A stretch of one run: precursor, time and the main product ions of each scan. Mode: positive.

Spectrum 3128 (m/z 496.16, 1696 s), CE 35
346.03 6
447.96 22
448.94 4
451.07 6
477.86 100
478.89 14
486.19 2

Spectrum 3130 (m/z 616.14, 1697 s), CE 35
263.97 7
369.92 6
469.93 2
487.04 100
488.01 19
526.83 3
527.06 3
597.14 2
598.00 3
598.19 4

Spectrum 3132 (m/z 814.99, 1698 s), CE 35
241.99 9
243.90 6
341.90 4
343.91 16
345.83 13
347.79 6
437.90 65
438.86 16
439.86 100
440.90 7
441.87 24
455.40 6
457.44 8
531.73 7
532.01 11
533.90 11
534.85 4
617.00 6
618.68 4
619.00 8
737.84 4
794.92 4

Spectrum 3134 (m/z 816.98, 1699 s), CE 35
241.99 5
244.00 8
341.89 4
343.86 12
345.95 20
347.86 6
437.92 39
438.92 8
439.89 100
440.91 15
441.90 33
442.91 6
443.94 4
457.33 5
457.69 5
531.79 6
532.04 7
533.86 14
534.78 4
535.76 6
619.06 9
736.30 4

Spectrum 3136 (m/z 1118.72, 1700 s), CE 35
615.04 15
662.04 13
665.03 14
666.61 12
761.45 15
768.04 13
794.58 16
810.58 22
856.58 21
865.76 12
920.25 12
979.59 12
1003.08 28
1003.26 16
1061.04 15
1071.40 15
1072.78 14
1086.39 13
1099.48 21
1101.24 100
1101.44 90
1101.83 33

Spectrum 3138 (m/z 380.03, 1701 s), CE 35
309.85 11
310.87 41
311.89 100
312.85 12
363.91 2

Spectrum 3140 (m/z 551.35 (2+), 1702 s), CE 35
311.00 16
323.97 69
324.17 57
437.90 18
494.47 20
508.17 16
508.50 18
508.89 22
509.50 15
509.77 20
532.93 15
533.91 14
676.31 19
690.00 21
690.32 26
732.63 15
778.01 74
778.23 100
779.17 38
988.14 25
988.37 26
989.24 17

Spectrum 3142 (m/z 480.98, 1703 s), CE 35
365.00 6
437.90 2
438.87 14
439.85 100
440.91 18
456.70 3
457.52 9

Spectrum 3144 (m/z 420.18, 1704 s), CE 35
273.05 100
274.09 12
377.81 4
378.73 3
401.93 3
402.21 3

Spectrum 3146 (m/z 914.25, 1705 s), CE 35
332.97 6
334.99 5
493.01 24
494.04 6
559.00 24
560.02 6
602.63 8
602.89 7
621.96 53
623.00 16
636.83 4
639.01 13
713.92 8
749.73 7
750.07 12
750.86 7
751.03 8
765.95 12
766.89 10
767.91 100
768.94 31
895.81 9

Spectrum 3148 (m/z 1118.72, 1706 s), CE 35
392.21 24
698.78 25
777.23 36
810.32 21
833.73 42
903.85 27
905.80 23
938.60 22
986.44 27
999.03 33
1031.03 46
1044.91 26
1045.66 27
1046.09 24
1070.67 25
1071.48 23
1088.31 64
1099.14 33
1100.91 48
1101.19 98
1101.48 100
1103.45 75

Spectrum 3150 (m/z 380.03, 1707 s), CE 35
309.95 13
310.96 42
311.91 100
312.89 11

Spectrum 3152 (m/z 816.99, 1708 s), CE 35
241.99 10
243.90 9
342.02 5
343.88 12
345.81 20
347.86 7
437.87 58
438.90 10
439.82 100
440.72 15
440.93 15
441.86 59
442.77 8
455.53 6
457.41 7
531.92 6
533.93 16
535.96 6
618.84 7
771.27 6
786.35 5
798.80 6

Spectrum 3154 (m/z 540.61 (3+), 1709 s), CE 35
409.09 4
474.50 3
491.27 18
491.75 6
497.62 8
498.12 3
498.55 5
509.41 13
509.89 6
510.29 5
519.27 4
525.42 7
525.90 5
529.37 4
582.98 5
626.33 4
679.74 6
680.32 4
736.27 100
736.55 61
736.76 70
737.25 45

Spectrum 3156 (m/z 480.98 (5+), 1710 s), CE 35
143.04 2
304.97 3
318.88 6
365.00 6
383.88 2
437.88 2
438.87 14
439.82 100
440.85 18
456.55 2
457.48 11
458.55 2
463.18 2

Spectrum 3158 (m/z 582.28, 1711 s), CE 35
227.02 16
267.12 11
307.18 13
368.10 11
388.70 48
448.82 12
553.29 100
553.68 57
554.22 96
554.76 34
560.17 11
562.82 11
563.07 11
564.11 19
564.51 21
564.77 25
565.04 22
573.37 39
573.71 32
574.18 33
574.64 11
574.81 11

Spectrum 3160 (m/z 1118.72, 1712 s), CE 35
609.17 19
692.91 21
735.31 23
736.12 16
825.12 18
837.60 16
841.82 15
940.57 21
963.18 15
999.17 18
1007.00 18
1027.69 19
1041.44 21
1059.00 22
1059.77 22
1089.31 27
1096.42 22
1099.09 23
1099.40 24
1100.05 49
1100.68 25
1101.32 100

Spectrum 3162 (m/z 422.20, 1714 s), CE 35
175.95 6
272.99 4
274.07 8
275.02 3
275.26 3
275.98 17
276.98 3
293.04 100
294.01 12
308.98 3
332.93 3
404.03 4

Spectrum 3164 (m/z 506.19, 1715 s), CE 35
175.05 7
176.99 56
194.96 100
219.03 14
229.07 10
236.91 15
273.00 13
308.95 47
311.96 19
326.65 8
326.94 7
338.47 6
338.73 15
338.98 14
356.27 18
356.66 22
414.74 11
437.94 11
439.87 8
442.86 7
458.78 9
464.72 8

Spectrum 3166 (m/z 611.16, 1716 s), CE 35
195.02 14
236.10 8
286.93 8
365.09 15
366.00 5
366.21 4
368.09 12
369.13 4
397.16 89
398.18 27
399.22 4
404.16 4
434.01 4
434.18 3
436.05 15
448.13 100
449.04 52
449.97 6
450.23 7
577.14 22
578.20 7
592.26 4

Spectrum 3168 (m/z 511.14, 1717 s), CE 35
184.91 2
271.10 5
298.98 4
317.00 100
318.00 12
379.02 14
379.97 3
420.99 2
441.81 3
471.94 2
493.11 3

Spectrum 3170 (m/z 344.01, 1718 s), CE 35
253.91 8
281.92 100
282.92 12
297.87 4
323.18 3
325.84 5

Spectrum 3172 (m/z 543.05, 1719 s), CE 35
303.02 5
419.04 6
452.91 2
480.91 100
481.91 20
482.85 2
524.82 4

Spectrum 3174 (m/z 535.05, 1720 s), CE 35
354.93 6
410.99 5
412.09 3
413.05 4
414.03 2
443.86 3
444.79 3
445.00 4
470.79 4
471.05 3
471.80 8
472.07 8
472.94 100
473.95 27
474.96 14
475.87 3
489.77 43
490.83 9
498.81 8
499.75 3
515.84 2
516.84 6

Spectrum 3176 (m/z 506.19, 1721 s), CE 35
176.95 32
195.00 65
308.91 23
311.96 9
326.81 9
338.98 7
343.06 7
356.28 7
356.63 10
370.97 7
384.46 10
384.94 11
386.61 9
386.84 8
397.11 10
414.79 100
415.80 23
432.70 15
442.82 30
443.90 11
458.81 81
459.79 13

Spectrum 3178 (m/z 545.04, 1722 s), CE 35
303.08 3
419.99 2
421.03 7
422.03 3
454.88 2
481.01 6
481.97 41
482.95 100
483.91 33
484.88 2
508.77 2
525.83 2
526.83 5

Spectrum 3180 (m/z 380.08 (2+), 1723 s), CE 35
260.03 100
260.45 25
260.97 5
310.92 4
311.90 9
518.93 5

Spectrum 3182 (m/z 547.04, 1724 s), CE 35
422.00 3
422.95 7
423.93 2
456.95 3
482.88 12
483.87 52
484.86 100
485.86 19
486.88 2
527.73 3
527.95 3
528.82 5

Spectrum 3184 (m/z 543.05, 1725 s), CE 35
303.01 2
418.94 11
452.77 3
480.86 100
481.87 25
506.82 3
524.71 4
524.91 5

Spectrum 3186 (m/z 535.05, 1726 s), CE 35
354.91 5
410.74 3
411.02 6
412.09 2
412.99 2
444.90 4
470.92 2
471.87 9
472.95 100
473.91 26
474.87 13
475.80 3
476.03 3
489.77 29
490.81 8
498.82 8
499.92 2
516.82 7

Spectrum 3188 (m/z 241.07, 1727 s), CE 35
194.93 52
205.01 15
222.86 100

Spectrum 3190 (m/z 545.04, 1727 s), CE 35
419.96 3
421.00 7
421.99 4
454.95 2
480.91 4
481.86 36
482.86 100
483.88 33
508.84 3
525.83 2
526.90 5
527.95 2

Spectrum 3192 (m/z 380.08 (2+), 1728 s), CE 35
259.95 100
260.46 27
260.95 6
310.87 3
311.81 7
518.91 5

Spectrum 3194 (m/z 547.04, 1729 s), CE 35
421.83 2
422.06 3
423.00 8
423.98 2
456.83 3
482.93 4
483.95 58
484.88 100
485.94 23
486.89 2
510.68 2
527.80 3
528.82 5

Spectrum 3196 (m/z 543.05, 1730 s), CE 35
302.97 2
418.95 8
452.89 3
480.90 100
481.87 17
524.80 4

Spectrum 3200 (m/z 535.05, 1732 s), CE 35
354.98 4
410.99 5
412.04 3
413.01 2
444.92 3
471.09 3
471.58 3
471.96 8
472.96 100
473.95 23
474.91 13
475.94 4
489.77 32
490.53 4
490.82 7
498.82 9
516.83 6

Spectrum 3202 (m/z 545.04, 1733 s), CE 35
420.97 6
421.98 3
454.93 2
480.91 4
481.96 42
482.91 100
483.88 30
484.90 2
508.81 2
525.86 3
526.78 4

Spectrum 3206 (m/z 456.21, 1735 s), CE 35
144.90 4
158.94 3
162.87 14
245.09 2
262.74 6
262.94 7
302.77 7
320.82 80
321.55 3
321.79 5
321.99 5
338.75 100
339.72 6
339.99 3
395.09 2
411.00 3
420.67 2
438.00 3
438.23 4
438.50 4
438.77 6

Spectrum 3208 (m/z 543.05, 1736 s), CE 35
303.13 5
419.00 10
419.95 3
452.72 2
453.03 2
480.87 100
481.87 22
482.81 3
483.05 3
524.87 4

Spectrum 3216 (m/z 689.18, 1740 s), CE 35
268.96 3
286.99 22
288.02 4
300.93 3
340.93 2
362.78 19
363.85 4
374.81 2
383.00 4
422.74 14
429.11 3
430.88 2
431.13 3
448.97 100
449.93 16
482.78 11
483.90 3
490.86 5
491.08 4
670.81 6
671.08 4

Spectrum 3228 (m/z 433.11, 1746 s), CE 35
286.98 100
287.96 15

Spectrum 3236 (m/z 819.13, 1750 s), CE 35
345.92 2
386.99 21
388.02 3
388.90 2
439.96 9
440.91 6
441.86 12
442.89 3
443.96 3
510.93 5
552.83 2
554.87 3
620.87 2
655.86 7
656.88 100
657.90 27
674.87 4

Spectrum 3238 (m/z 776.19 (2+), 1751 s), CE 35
287.05 36
344.08 20
418.95 10
432.92 14
433.09 13
487.05 74
487.49 28
540.91 10
559.95 52
560.48 24
560.92 12
629.92 18
630.53 21
649.00 12
703.01 100
703.52 66
703.95 29
794.92 16
1080.88 15
1118.94 26
1227.01 44
1228.01 21

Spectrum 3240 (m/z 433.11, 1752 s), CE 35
286.95 100
288.00 13

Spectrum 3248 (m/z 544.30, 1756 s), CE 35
184.92 14
185.93 4
202.00 8
203.05 7
213.99 60
214.95 9
270.13 7
286.00 5
314.11 9
331.16 60
332.10 8
332.30 8
415.17 100
416.19 18
469.10 26
470.19 7
487.23 11
488.32 4
498.26 4
508.75 5
509.04 9
526.22 7

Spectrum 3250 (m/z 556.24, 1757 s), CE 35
311.05 20
315.05 11
323.02 28
341.01 71
358.89 18
378.05 19
381.05 10
381.26 8
394.01 9
470.82 8
503.00 10
508.95 29
510.81 7
520.78 100
531.91 11
537.02 14
537.94 10
538.40 10
539.04 8
539.31 9
540.00 71
543.11 14

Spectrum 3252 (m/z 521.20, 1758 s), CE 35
160.96 67
162.92 44
187.03 20
201.04 20
216.96 19
291.13 24
311.09 100
323.05 100
341.03 92
358.00 19
358.56 34
358.88 71
478.72 16
484.10 15
484.90 67
485.95 16
501.18 20
502.28 19
503.02 32
503.33 25
504.08 39
504.90 16

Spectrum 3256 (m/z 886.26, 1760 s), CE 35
273.85 35
287.00 18
291.81 17
433.09 15
453.77 100
708.95 18
739.96 19
755.39 15
766.03 15
783.67 22
829.37 18
829.54 17
829.90 17
837.15 17
840.36 14
843.24 17
844.82 14
865.07 13
865.90 14
868.17 15
868.35 16
869.23 20

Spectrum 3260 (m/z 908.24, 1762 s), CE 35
419.15 2
476.08 47
477.13 9
478.14 2
705.09 5
762.14 100
763.06 34
763.94 7
764.20 8
851.14 6

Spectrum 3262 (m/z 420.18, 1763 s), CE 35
273.05 100
274.02 13
290.96 7
377.73 2
402.08 12
403.08 2

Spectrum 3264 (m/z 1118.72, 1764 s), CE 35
388.50 50
684.95 53
697.87 51
794.14 45
812.13 40
832.40 38
832.64 39
842.36 100
879.24 43
953.50 41
965.33 42
970.87 43
999.82 37
1076.22 46
1079.22 39
1092.04 71
1098.05 63
1098.98 61
1100.16 94
1101.08 68
1101.38 91
1101.62 88

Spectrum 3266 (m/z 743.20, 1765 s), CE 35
302.97 52
304.01 2
305.02 2
325.02 10
337.04 5
355.04 25
416.94 3
448.96 100
450.04 5
465.03 2
500.85 3
501.15 3
580.83 4
581.13 2
592.60 4
610.79 31
622.94 2
695.77 2
697.99 2
723.19 3
724.76 3

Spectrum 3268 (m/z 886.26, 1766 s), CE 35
273.87 36
291.86 22
292.09 19
453.85 100
722.91 12
724.89 15
725.08 13
740.04 16
804.51 13
829.29 18
829.61 30
838.92 19
843.21 25
845.31 12
851.11 12
866.38 14
866.78 14
867.00 13
867.15 17
867.81 21
868.15 12
868.60 13

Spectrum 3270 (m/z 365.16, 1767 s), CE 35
126.92 4
230.83 24
231.82 3
248.83 66
249.61 3
249.95 4
297.04 3
302.83 5
303.00 5
319.47 3
320.65 61
321.27 5
321.60 7
324.80 2
348.05 100
349.07 10

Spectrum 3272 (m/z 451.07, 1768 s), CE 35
292.96 2
304.08 4
323.77 5
330.85 3
333.75 3
350.79 7
351.80 4
364.74 76
365.82 25
366.73 4
377.81 3
378.81 24
379.84 3
382.83 16
406.12 3
406.73 8
408.89 4
409.78 100
410.85 11
423.74 7
427.51 5
427.75 5

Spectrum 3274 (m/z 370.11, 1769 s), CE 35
226.92 21
271.01 42
272.00 4
284.10 24
284.90 3
298.00 2
299.02 44
300.03 5
307.87 4
308.10 5
324.86 4
325.99 100
327.04 16
342.97 41
344.05 11
352.93 3

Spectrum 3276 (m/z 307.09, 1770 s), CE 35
174.96 7
201.84 10
203.02 3
207.87 2
208.89 2
221.08 3
244.01 21
245.01 7
260.99 23
261.91 3
265.91 17
279.94 26
288.91 100
289.98 18

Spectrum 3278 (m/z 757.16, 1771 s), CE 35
287.04 33
409.14 17
409.96 34
432.95 40
527.81 16
535.78 14
567.79 21
594.85 13
598.93 21
612.82 15
621.74 42
621.94 42
626.65 20
626.91 20
639.91 100
640.89 44
657.84 25
670.78 41
671.00 40
684.87 77
685.82 16
712.90 24

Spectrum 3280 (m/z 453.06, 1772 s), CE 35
352.78 4
353.53 3
364.71 5
365.88 16
366.79 60
367.83 31
368.87 4
379.86 7
380.82 23
381.92 5
383.58 4
383.82 4
384.74 11
387.45 4
408.65 6
409.82 7
410.79 32
411.77 100
412.77 16
425.55 6
425.83 4
429.52 4

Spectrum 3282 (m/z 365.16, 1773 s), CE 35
104.81 2
126.88 3
230.70 20
230.94 19
248.78 60
249.75 6
302.99 6
320.47 51
321.59 4
348.00 100
349.04 11

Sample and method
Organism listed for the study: Lotus japonicus
Instrument: LTQ-FT (Thermo Fisher Scientific)
Sample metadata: organism: Lotus japonicus; tissue: stem; ecotype: MG-20
Study: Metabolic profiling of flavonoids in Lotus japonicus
